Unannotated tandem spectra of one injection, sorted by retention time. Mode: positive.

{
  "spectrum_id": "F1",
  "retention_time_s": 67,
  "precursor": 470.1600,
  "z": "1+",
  "mz_values": [123.044, 124.048, 139.039, 140.042, 140.068, 147.044, 151.039, 165.055, 169.050, 177.018, 181.049, 207.066, 255.118, 273.075, 291.086, 292.090, 329.067],
  "intensity_values": [633, 29, 1000, 63, 162, 118, 33, 288, 21, 62, 21, 63, 22, 66, 699, 135, 22]
}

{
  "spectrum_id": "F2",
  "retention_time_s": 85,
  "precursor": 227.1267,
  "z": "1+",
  "mz_values": [71.049, 81.070, 83.049, 93.070, 95.049, 95.086, 97.065, 99.044, 101.060, 107.086, 109.065, 109.101, 111.081, 121.065, 121.101, 123.080, 125.060, 127.076, 135.081, 147.081, 149.060, 149.096, 151.075, 151.112, 163.112, 165.091, 167.070, 167.107, 181.086, 181.122, 183.102, 191.107, 193.086, 209.117, 209.154, 227.126],
  "intensity_values": [300, 310, 341, 350, 436, 213, 296, 525, 275, 263, 857, 241, 245, 252, 329, 553, 616, 257, 204, 244, 230, 469, 610, 253, 298, 771, 692, 221, 284, 250, 1000, 259, 387, 283, 210, 820]
}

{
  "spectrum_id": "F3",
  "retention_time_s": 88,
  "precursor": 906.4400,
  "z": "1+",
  "mz_values": [135.080, 175.075, 187.111, 201.128, 203.107, 205.048, 217.123, 229.121, 247.133, 265.143, 266.147, 463.158],
  "intensity_values": [43, 26, 51, 21, 52, 33, 24, 44, 249, 1000, 146, 55]
}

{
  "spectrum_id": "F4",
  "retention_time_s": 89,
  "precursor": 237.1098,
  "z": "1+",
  "mz_values": [69.070, 70.065, 71.049, 81.070, 83.049, 87.044, 93.070, 95.049, 97.065, 99.044, 101.060, 107.085, 109.065, 125.060, 131.085, 135.044, 135.080, 137.060, 149.060, 149.096, 151.039, 159.080, 161.096, 167.071, 173.096, 177.055, 177.091, 183.102, 191.106, 194.117, 201.112, 215.059, 219.101, 220.094, 220.134, 237.110],
  "intensity_values": [21, 21, 20, 38, 20, 26, 25, 64, 26, 52, 32, 28, 39, 29, 24, 25, 48, 22, 22, 30, 28, 24, 24, 52, 22, 20, 37, 31, 50, 29, 64, 23, 39, 36, 21, 1000]
}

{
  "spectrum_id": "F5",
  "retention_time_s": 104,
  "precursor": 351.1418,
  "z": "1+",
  "mz_values": [70.065, 71.049, 81.070, 83.049, 85.029, 85.065, 87.044, 93.070, 95.049, 95.086, 97.065, 99.044, 107.085, 109.065, 111.081, 119.085, 121.065, 123.080, 125.060, 125.096, 127.075, 133.101, 135.117, 137.096, 149.096, 153.091, 167.070, 179.107, 180.066, 207.101, 225.112, 293.135, 299.148, 306.169, 317.159, 351.141],
  "intensity_values": [190, 123, 90, 95, 95, 105, 189, 110, 164, 120, 119, 171, 102, 184, 112, 131, 113, 175, 161, 112, 92, 140, 94, 134, 134, 137, 113, 122, 89, 116, 93, 186, 144, 106, 219, 1000]
}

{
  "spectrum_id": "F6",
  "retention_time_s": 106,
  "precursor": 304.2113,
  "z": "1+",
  "mz_values": [71.050, 95.049, 95.086, 97.065, 99.044, 107.085, 109.065, 111.080, 119.049, 123.044, 123.080, 125.060, 127.075, 135.080, 137.060, 139.039, 147.044, 149.060, 149.096, 151.039, 151.075, 152.042, 153.091, 155.107, 163.112, 165.091, 179.070, 180.074, 205.122, 209.117, 223.133, 241.142, 245.139, 251.128, 269.138, 304.211],
  "intensity_values": [34, 82, 34, 51, 106, 39, 55, 44, 32, 96, 41, 46, 35, 38, 362, 351, 80, 47, 49, 1000, 43, 89, 42, 34, 41, 40, 847, 103, 44, 32, 66, 42, 36, 60, 61, 75]
}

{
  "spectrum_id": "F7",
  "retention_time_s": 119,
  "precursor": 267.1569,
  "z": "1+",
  "mz_values": [71.049, 81.070, 93.070, 95.086, 99.044, 101.060, 105.070, 107.086, 109.065, 119.085, 121.101, 123.080, 131.086, 133.101, 135.080, 145.101, 147.117, 149.096, 161.096, 161.133, 163.112, 171.117, 173.096, 179.107, 185.132, 189.127, 191.039, 191.107, 203.143, 209.116, 213.128, 221.153, 231.138, 249.111, 249.148, 267.156],
  "intensity_values": [75, 83, 102, 70, 195, 101, 75, 100, 101, 74, 119, 102, 103, 68, 93, 147, 76, 110, 93, 94, 71, 149, 127, 86, 119, 153, 72, 226, 124, 106, 81, 111, 278, 84, 265, 1000]
}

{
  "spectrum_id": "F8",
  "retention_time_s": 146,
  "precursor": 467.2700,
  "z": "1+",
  "mz_values": [69.034, 81.070, 85.029, 93.070, 95.049, 95.086, 97.028, 97.065, 99.044, 103.039, 107.086, 109.065, 111.080, 115.039, 119.085, 121.065, 121.101, 123.044, 123.080, 125.096, 127.039, 133.050, 135.081, 137.060, 137.133, 140.068, 145.049, 149.096, 153.091, 163.060, 165.090, 251.125, 351.178, 447.349, 449.256, 467.266],
  "intensity_values": [72, 74, 105, 72, 54, 61, 47, 36, 94, 73, 49, 59, 41, 47, 35, 38, 35, 37, 41, 64, 117, 35, 45, 41, 60, 63, 61, 50, 42, 36, 53, 59, 41, 39, 60, 1000]
}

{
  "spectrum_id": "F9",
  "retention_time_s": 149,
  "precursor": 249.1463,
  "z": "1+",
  "mz_values": [69.034, 71.049, 81.070, 93.070, 95.049, 95.085, 97.065, 99.044, 105.070, 107.049, 107.086, 109.065, 111.080, 119.086, 121.065, 121.101, 123.080, 131.086, 133.101, 135.080, 143.086, 143.107, 145.101, 147.117, 149.096, 161.096, 163.112, 171.117, 173.096, 189.091, 189.127, 191.107, 213.128, 231.103, 231.138, 249.146],
  "intensity_values": [31, 36, 50, 65, 37, 43, 35, 88, 44, 41, 52, 105, 33, 52, 45, 77, 73, 64, 44, 46, 33, 114, 86, 41, 46, 52, 59, 71, 44, 46, 86, 79, 34, 30, 71, 1000]
}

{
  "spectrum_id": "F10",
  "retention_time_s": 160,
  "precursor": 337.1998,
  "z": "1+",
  "mz_values": [71.049, 81.070, 83.049, 85.065, 93.070, 95.049, 95.086, 97.065, 99.044, 107.085, 109.065, 109.101, 111.080, 119.086, 121.065, 121.101, 123.080, 125.060, 125.096, 127.075, 133.101, 135.080, 137.096, 143.107, 145.101, 149.096, 151.075, 151.112, 153.091, 161.096, 183.102, 209.117, 279.156, 301.179, 319.190, 337.198],
  "intensity_values": [61, 71, 49, 63, 87, 82, 94, 49, 88, 108, 112, 56, 70, 67, 49, 68, 98, 63, 114, 49, 57, 66, 52, 62, 46, 74, 57, 46, 45, 46, 60, 51, 67, 54, 66, 1000]
}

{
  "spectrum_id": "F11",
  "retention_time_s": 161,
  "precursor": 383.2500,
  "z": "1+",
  "mz_values": [59.050, 71.049, 81.070, 83.049, 85.065, 93.070, 95.049, 95.085, 97.065, 97.101, 99.044, 99.080, 107.086, 109.065, 109.101, 111.080, 119.085, 121.101, 123.042, 123.080, 125.060, 125.096, 127.075, 133.101, 135.080, 137.096, 139.075, 145.101, 147.117, 149.096, 153.091, 165.091, 183.102, 209.117, 273.184, 291.194],
  "intensity_values": [634, 427, 510, 351, 356, 569, 474, 695, 386, 362, 1000, 349, 599, 588, 438, 437, 420, 392, 446, 598, 350, 769, 347, 393, 423, 416, 331, 332, 525, 516, 370, 484, 343, 343, 369, 570]
}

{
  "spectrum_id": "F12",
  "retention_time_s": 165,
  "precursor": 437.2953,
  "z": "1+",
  "mz_values": [67.055, 79.054, 81.070, 83.086, 85.065, 93.070, 95.049, 95.086, 97.065, 97.101, 99.044, 99.080, 107.086, 109.065, 109.101, 111.080, 119.086, 121.101, 123.081, 125.096, 127.075, 131.085, 133.101, 135.080, 137.096, 141.091, 149.096, 151.075, 151.112, 153.091, 165.091, 167.107, 193.122, 229.143, 419.281, 437.293],
  "intensity_values": [42, 31, 61, 31, 33, 51, 48, 74, 36, 50, 51, 37, 61, 50, 55, 39, 32, 45, 54, 90, 32, 31, 40, 36, 31, 33, 34, 30, 33, 35, 30, 31, 35, 39, 60, 1000]
}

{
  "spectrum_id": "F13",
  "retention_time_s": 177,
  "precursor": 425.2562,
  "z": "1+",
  "mz_values": [59.050, 67.055, 71.049, 81.070, 83.049, 83.086, 85.065, 93.070, 95.049, 95.086, 97.065, 97.101, 99.044, 99.080, 105.070, 107.086, 109.065, 109.101, 111.080, 119.086, 121.101, 123.080, 125.060, 125.096, 127.075, 127.112, 133.101, 135.080, 141.091, 145.101, 149.096, 153.091, 155.107, 163.112, 165.091, 425.255],
  "intensity_values": [55, 45, 55, 69, 45, 46, 43, 69, 53, 98, 49, 46, 91, 44, 39, 94, 67, 76, 70, 51, 55, 78, 39, 110, 44, 45, 56, 64, 40, 45, 68, 50, 47, 48, 39, 1000]
}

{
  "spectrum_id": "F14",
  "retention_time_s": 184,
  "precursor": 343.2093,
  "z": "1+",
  "mz_values": [67.055, 71.086, 79.054, 81.070, 83.086, 85.065, 93.070, 95.049, 95.085, 97.065, 97.101, 99.044, 99.080, 107.086, 109.065, 109.101, 111.080, 119.085, 121.101, 123.080, 125.060, 125.096, 133.101, 137.096, 139.075, 149.096, 153.091, 155.107, 163.112, 167.107, 189.112, 209.117, 267.159, 289.179, 291.195, 307.190],
  "intensity_values": [464, 485, 375, 756, 359, 361, 699, 354, 988, 411, 430, 390, 626, 746, 413, 601, 448, 419, 533, 487, 418, 812, 518, 477, 369, 482, 407, 812, 354, 420, 357, 726, 1000, 368, 578, 393]
}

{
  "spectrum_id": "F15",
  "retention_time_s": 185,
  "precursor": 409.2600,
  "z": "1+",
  "mz_values": [71.049, 81.070, 83.049, 85.065, 93.070, 95.049, 95.086, 97.065, 99.044, 99.080, 107.086, 109.065, 109.101, 111.080, 119.085, 121.065, 121.101, 123.080, 125.096, 127.075, 127.112, 133.101, 135.080, 137.096, 145.101, 149.096, 151.112, 153.091, 155.107, 161.096, 163.112, 165.091, 205.122, 229.075, 293.172, 409.257],
  "intensity_values": [189, 211, 146, 264, 223, 168, 251, 161, 341, 135, 274, 238, 223, 164, 182, 117, 162, 225, 351, 120, 175, 175, 159, 199, 128, 180, 124, 141, 156, 125, 135, 166, 137, 145, 123, 1000]
}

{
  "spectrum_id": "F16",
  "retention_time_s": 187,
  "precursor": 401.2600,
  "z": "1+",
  "mz_values": [55.055, 67.055, 69.070, 71.049, 79.054, 81.070, 83.086, 85.065, 93.070, 95.049, 95.086, 97.065, 97.101, 99.044, 99.080, 107.086, 109.101, 111.080, 119.086, 121.101, 123.080, 125.096, 133.101, 137.096, 139.075, 139.112, 141.091, 149.096, 151.112, 153.091, 155.107, 163.112, 179.107, 189.112, 227.128, 365.233],
  "intensity_values": [364, 412, 427, 364, 390, 720, 545, 340, 635, 401, 750, 454, 741, 474, 423, 773, 636, 536, 455, 689, 499, 1000, 389, 386, 354, 612, 334, 488, 357, 370, 380, 411, 350, 390, 337, 362]
}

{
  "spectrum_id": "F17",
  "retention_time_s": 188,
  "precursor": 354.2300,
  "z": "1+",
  "mz_values": [67.055, 69.070, 71.086, 79.054, 81.070, 83.049, 85.065, 93.070, 95.049, 95.086, 97.065, 99.044, 99.080, 105.070, 107.086, 109.065, 109.101, 111.081, 119.086, 121.101, 123.080, 125.096, 127.075, 127.112, 133.101, 135.081, 135.117, 147.117, 149.096, 151.112, 153.091, 155.107, 163.112, 165.091, 167.107, 354.233],
  "intensity_values": [215, 157, 180, 155, 431, 170, 147, 325, 225, 401, 174, 192, 215, 172, 326, 233, 257, 183, 206, 225, 276, 295, 174, 154, 203, 164, 148, 172, 205, 170, 171, 182, 169, 155, 168, 1000]
}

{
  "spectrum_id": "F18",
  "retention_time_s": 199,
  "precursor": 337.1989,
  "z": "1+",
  "mz_values": [57.070, 67.055, 71.086, 81.070, 85.065, 93.070, 95.049, 95.085, 97.101, 99.044, 99.080, 107.049, 107.086, 109.065, 109.101, 119.086, 121.101, 123.080, 125.023, 125.096, 133.101, 135.080, 147.117, 149.096, 151.112, 167.107, 195.101, 209.079, 209.115, 221.117, 223.094, 273.184, 301.173, 319.190, 319.226, 337.198],
  "intensity_values": [47, 38, 57, 70, 86, 72, 36, 76, 38, 39, 71, 44, 101, 44, 54, 46, 57, 51, 39, 87, 44, 39, 36, 51, 47, 45, 84, 106, 53, 86, 84, 36, 50, 91, 36, 1000]
}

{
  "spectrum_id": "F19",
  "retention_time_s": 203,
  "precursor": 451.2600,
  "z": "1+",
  "mz_values": [55.055, 67.055, 69.070, 71.049, 81.070, 83.049, 83.086, 85.065, 93.070, 95.049, 95.086, 97.065, 97.101, 99.044, 99.080, 105.070, 107.086, 109.065, 109.101, 111.080, 119.085, 121.101, 123.080, 125.096, 133.101, 135.081, 137.096, 145.101, 147.117, 149.096, 151.112, 153.091, 155.107, 163.112, 165.091, 195.100],
  "intensity_values": [362, 409, 325, 319, 824, 349, 480, 350, 600, 443, 876, 416, 472, 614, 371, 370, 848, 549, 823, 501, 492, 442, 603, 1000, 463, 375, 367, 317, 399, 440, 345, 357, 320, 332, 377, 394]
}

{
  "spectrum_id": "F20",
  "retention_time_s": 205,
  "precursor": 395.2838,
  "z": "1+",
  "mz_values": [71.049, 81.070, 85.065, 93.070, 95.086, 99.044, 99.080, 105.070, 107.086, 109.065, 109.101, 119.086, 121.101, 123.080, 125.096, 127.075, 127.112, 133.101, 135.080, 137.096, 145.101, 147.117, 149.096, 151.112, 155.107, 163.112, 165.128, 173.132, 189.127, 191.143, 195.100, 209.117, 209.154, 277.216, 295.227, 303.231],
  "intensity_values": [531, 615, 596, 643, 812, 735, 598, 451, 926, 604, 605, 509, 557, 634, 1000, 351, 993, 618, 436, 382, 391, 547, 516, 431, 776, 475, 629, 431, 480, 504, 527, 540, 594, 362, 454, 486]
}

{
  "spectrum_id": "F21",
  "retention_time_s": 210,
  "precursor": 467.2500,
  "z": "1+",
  "mz_values": [67.055, 71.049, 81.070, 83.086, 85.065, 93.070, 95.049, 95.086, 97.065, 97.101, 99.044, 99.080, 105.070, 107.086, 109.065, 109.101, 111.080, 119.085, 121.101, 123.080, 125.096, 127.112, 133.101, 135.080, 137.096, 145.101, 147.117, 149.096, 151.112, 153.091, 163.112, 165.091, 167.107, 205.122, 223.133, 467.256],
  "intensity_values": [230, 191, 382, 219, 220, 431, 250, 478, 231, 264, 426, 225, 184, 468, 317, 407, 256, 263, 322, 290, 449, 193, 314, 282, 232, 224, 230, 263, 263, 222, 216, 218, 186, 185, 316, 1000]
}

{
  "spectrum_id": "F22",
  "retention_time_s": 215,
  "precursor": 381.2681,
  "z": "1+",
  "mz_values": [67.055, 71.049, 71.086, 81.070, 85.065, 93.070, 95.049, 95.086, 97.065, 99.044, 99.080, 105.070, 107.086, 109.065, 109.101, 111.081, 119.086, 121.101, 123.080, 125.096, 127.112, 133.101, 135.081, 135.117, 137.096, 145.101, 147.117, 149.096, 151.112, 153.091, 155.107, 163.112, 165.091, 167.107, 193.123, 345.206],
  "intensity_values": [441, 431, 366, 826, 488, 826, 351, 1000, 362, 535, 533, 458, 948, 435, 774, 396, 694, 516, 672, 831, 537, 812, 444, 466, 342, 374, 400, 407, 539, 558, 644, 397, 379, 384, 471, 419]
}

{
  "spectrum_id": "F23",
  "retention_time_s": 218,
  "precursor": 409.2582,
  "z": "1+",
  "mz_values": [57.070, 67.055, 69.070, 71.086, 81.070, 83.049, 83.086, 85.065, 89.060, 93.070, 95.049, 95.086, 97.065, 97.101, 99.044, 99.081, 105.070, 107.086, 109.065, 109.101, 111.081, 111.117, 119.086, 121.101, 123.081, 125.096, 127.112, 133.101, 135.081, 137.096, 145.101, 147.117, 163.112, 165.091, 195.123, 409.260],
  "intensity_values": [123, 124, 200, 124, 215, 96, 159, 117, 193, 185, 116, 268, 98, 167, 125, 138, 109, 200, 126, 197, 97, 121, 129, 126, 136, 221, 126, 128, 102, 99, 102, 104, 108, 126, 182, 1000]
}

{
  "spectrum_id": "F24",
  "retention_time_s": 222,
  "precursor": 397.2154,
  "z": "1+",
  "mz_values": [67.055, 69.070, 71.049, 71.086, 81.070, 83.049, 83.086, 85.065, 93.070, 95.049, 95.086, 97.065, 97.101, 99.044, 99.080, 105.070, 107.086, 109.065, 109.101, 111.080, 119.086, 121.101, 123.080, 125.060, 125.096, 127.075, 127.112, 133.101, 135.080, 147.117, 151.112, 153.091, 155.107, 163.112, 209.117, 397.219],
  "intensity_values": [143, 123, 161, 132, 244, 114, 115, 138, 215, 121, 263, 138, 143, 332, 169, 111, 238, 144, 283, 135, 144, 166, 168, 119, 250, 113, 187, 171, 111, 127, 132, 110, 130, 109, 298, 1000]
}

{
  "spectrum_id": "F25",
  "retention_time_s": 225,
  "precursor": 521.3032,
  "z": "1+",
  "mz_values": [55.055, 59.050, 67.055, 69.070, 71.086, 81.070, 83.086, 93.070, 95.049, 95.086, 97.065, 97.101, 99.080, 107.086, 109.065, 109.101, 111.081, 119.086, 121.101, 123.080, 125.096, 127.112, 133.101, 135.117, 143.107, 147.117, 149.096, 151.112, 155.107, 163.112, 173.117, 189.112, 227.128, 277.216, 333.204, 521.308],
  "intensity_values": [151, 159, 223, 172, 188, 332, 193, 232, 153, 368, 151, 250, 258, 339, 188, 348, 163, 192, 220, 182, 468, 173, 205, 171, 211, 172, 173, 159, 158, 172, 255, 170, 170, 177, 160, 1000]
}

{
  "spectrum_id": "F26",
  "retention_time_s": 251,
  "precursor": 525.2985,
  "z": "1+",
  "mz_values": [57.070, 67.055, 69.070, 71.049, 71.086, 81.070, 83.086, 89.060, 93.070, 95.086, 97.101, 99.080, 107.086, 109.065, 109.101, 111.080, 119.086, 121.101, 123.080, 125.096, 127.112, 133.101, 135.117, 143.107, 145.101, 147.117, 149.096, 149.133, 151.112, 153.091, 155.107, 163.112, 165.128, 193.159, 227.201, 525.297],
  "intensity_values": [279, 282, 322, 325, 331, 543, 297, 427, 494, 624, 288, 322, 703, 266, 683, 274, 364, 404, 314, 719, 646, 471, 297, 321, 318, 348, 351, 291, 275, 334, 448, 284, 360, 302, 394, 1000]
}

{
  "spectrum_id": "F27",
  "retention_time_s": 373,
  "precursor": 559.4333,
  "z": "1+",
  "mz_values": [59.050, 64.062, 106.965, 135.178, 193.123, 219.100, 232.737, 233.115, 234.119, 257.747, 277.221, 289.312, 349.873, 487.488, 559.433],
  "intensity_values": [55, 38, 59, 52, 91, 93, 52, 1000, 92, 46, 51, 57, 62, 56, 287]
}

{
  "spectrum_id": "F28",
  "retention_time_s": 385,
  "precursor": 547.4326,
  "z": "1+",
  "mz_values": [263.161, 264.165, 547.433],
  "intensity_values": [1000, 138, 231]
}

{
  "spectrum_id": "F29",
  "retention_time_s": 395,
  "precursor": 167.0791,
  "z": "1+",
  "mz_values": [84.044, 87.044, 88.048, 109.076, 124.087, 125.071, 125.082, 125.091, 150.067, 167.079],
  "intensity_values": [43, 508, 45, 42, 1000, 94, 129, 98, 39, 395]
}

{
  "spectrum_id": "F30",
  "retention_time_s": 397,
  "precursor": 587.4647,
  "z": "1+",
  "mz_values": [53.986, 56.907, 61.886, 70.072, 73.952, 74.903, 89.929, 90.977, 139.824, 201.819, 225.069, 233.115, 240.210, 331.225, 332.227, 355.941, 482.760, 499.562, 587.469],
  "intensity_values": [28, 27, 30, 32, 33, 31, 41, 38, 38, 38, 42, 182, 38, 1000, 207, 38, 42, 36, 369]
}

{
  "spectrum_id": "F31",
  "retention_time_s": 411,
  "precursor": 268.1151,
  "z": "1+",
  "mz_values": [73.029, 86.060, 87.044, 88.048, 90.977, 98.984, 101.060, 102.063, 132.987, 158.964, 172.097, 173.100, 186.112, 187.116, 194.079, 208.094, 268.115],
  "intensity_values": [50, 40, 496, 20, 613, 65, 574, 33, 58, 169, 723, 53, 1000, 92, 45, 53, 228]
}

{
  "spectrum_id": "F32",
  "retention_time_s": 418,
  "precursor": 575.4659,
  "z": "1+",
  "mz_values": [263.161, 264.165, 575.466],
  "intensity_values": [1000, 162, 185]
}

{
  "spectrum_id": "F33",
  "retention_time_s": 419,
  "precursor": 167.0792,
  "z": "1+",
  "mz_values": [83.061, 84.044, 87.044, 88.047, 109.076, 124.087, 125.071, 125.082, 125.090, 150.066, 167.080],
  "intensity_values": [22, 27, 420, 26, 23, 1000, 101, 128, 86, 25, 268]
}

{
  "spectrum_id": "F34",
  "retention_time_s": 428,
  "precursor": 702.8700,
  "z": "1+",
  "mz_values": [59.050, 71.983, 89.060, 90.976, 158.964, 192.875, 226.952, 248.783, 294.937, 362.926, 402.686, 427.425, 430.914, 550.414],
  "intensity_values": [27, 25, 34, 477, 594, 24, 1000, 26, 35, 169, 25, 26, 31, 24]
}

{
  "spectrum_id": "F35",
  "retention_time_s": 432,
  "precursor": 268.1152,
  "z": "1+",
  "mz_values": [73.028, 86.060, 87.044, 88.047, 90.977, 98.984, 101.060, 102.063, 132.987, 158.964, 172.097, 173.100, 186.112, 187.116, 194.079, 208.094, 268.115],
  "intensity_values": [23, 24, 491, 24, 656, 49, 603, 42, 42, 158, 642, 45, 1000, 89, 43, 45, 238]
}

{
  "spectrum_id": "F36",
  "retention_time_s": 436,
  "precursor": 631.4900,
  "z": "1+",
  "mz_values": [90.977, 141.162, 158.964, 216.153, 347.220, 348.222, 360.021, 631.489],
  "intensity_values": [137, 42, 50, 32, 1000, 223, 43, 68]
}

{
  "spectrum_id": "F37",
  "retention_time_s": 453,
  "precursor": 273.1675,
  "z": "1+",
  "mz_values": [52.051, 82.050, 87.044, 90.977, 162.999, 205.045, 273.167],
  "intensity_values": [41, 53, 511, 65, 83, 76, 1000]
}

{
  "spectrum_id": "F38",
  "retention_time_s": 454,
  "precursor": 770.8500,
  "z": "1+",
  "mz_values": [90.977, 158.964, 220.163, 226.952, 227.956, 261.140, 362.926, 430.914, 487.191, 508.753, 564.646],
  "intensity_values": [461, 618, 24, 1000, 26, 22, 174, 97, 31, 31, 27]
}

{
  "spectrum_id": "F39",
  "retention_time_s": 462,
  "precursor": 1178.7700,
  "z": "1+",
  "mz_values": [90.977, 158.964, 226.952, 227.955, 294.938, 362.927, 430.914, 498.903, 566.891],
  "intensity_values": [327, 431, 1000, 41, 30, 123, 93, 32, 21]
}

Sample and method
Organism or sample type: Homo sapiens
MS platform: Q Exactive
This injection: time: day 2; extract: ethanol-water (9:1); method: C18 reverse phase, positive ESI, Q Exactive; material: oral cavity swab
Keywords: SEED, untargeted metabolomics, fecal
